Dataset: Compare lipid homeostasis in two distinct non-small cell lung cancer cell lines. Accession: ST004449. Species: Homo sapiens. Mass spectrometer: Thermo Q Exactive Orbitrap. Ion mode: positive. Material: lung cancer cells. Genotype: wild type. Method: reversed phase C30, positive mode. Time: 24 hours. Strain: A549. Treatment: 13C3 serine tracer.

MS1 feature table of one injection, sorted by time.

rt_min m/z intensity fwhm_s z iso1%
32.96 404.2353 5.0e5 9 - -
32.96 643.6045 2.9e5 63 - -
32.96 696.6486 2.7e5 17 - -
32.96 786.7085 2.3e5 21 - -
32.96 716.6373 2.1e5 8 - -
32.96 408.2855 2.0e5 25 - -
32.97 1057.9675 2.9e5 19 - -
32.97 773.7316 2.5e5 15 - -
32.97 718.6453 2.4e5 4 - -
32.97 241.2272 2.2e5 19 - -
32.97 521.5114 2.1e5 8 - -
32.99 651.6403 2.1e5 47 - -
32.99 615.4871 1.8e5 14 - -
33.01 467.2621 2.1e5 27 - -
33.03 859.6842 2.5e5 8 - -
33.03 787.7094 2.4e5 14 - -
33.03 677.6922 2.3e5 33 - -
33.03 673.5293 2.2e5 20 - -
33.03 938.6980 2.1e5 7 - -
33.03 919.8799 2.1e5 10 - -
33.03 791.7353 2.1e5 18 - -
33.03 466.3795 1.9e5 21 - -
33.04 820.7130 1.9e5 17 - -
33.04 232.0966 1.8e5 20 - -
33.06 722.5271 3.1e5 8 - -
33.06 715.6331 2.4e5 5 - -
33.06 802.7024 2.3e5 15 - -
33.06 490.3846 2.2e5 8 - -
33.06 1312.1912 2.0e5 12 - -
33.06 223.0635 1.9e5 26 - -
33.06 452.2430 1.8e5 6 - -
33.07 606.9700 2.3e5 8 - -
33.07 554.3482 2.0e5 6 - -
33.08 788.7232 2.6e5 18 - -
33.08 565.5375 2.0e5 10 - -
33.10 492.3319 2.0e5 42 - -
33.10 690.6418 2.0e5 16 - -
33.11 1014.9491 2.7e5 26 - -
33.13 905.6982 2.2e5 43 - -
33.13 815.7787 2.0e5 32 - -
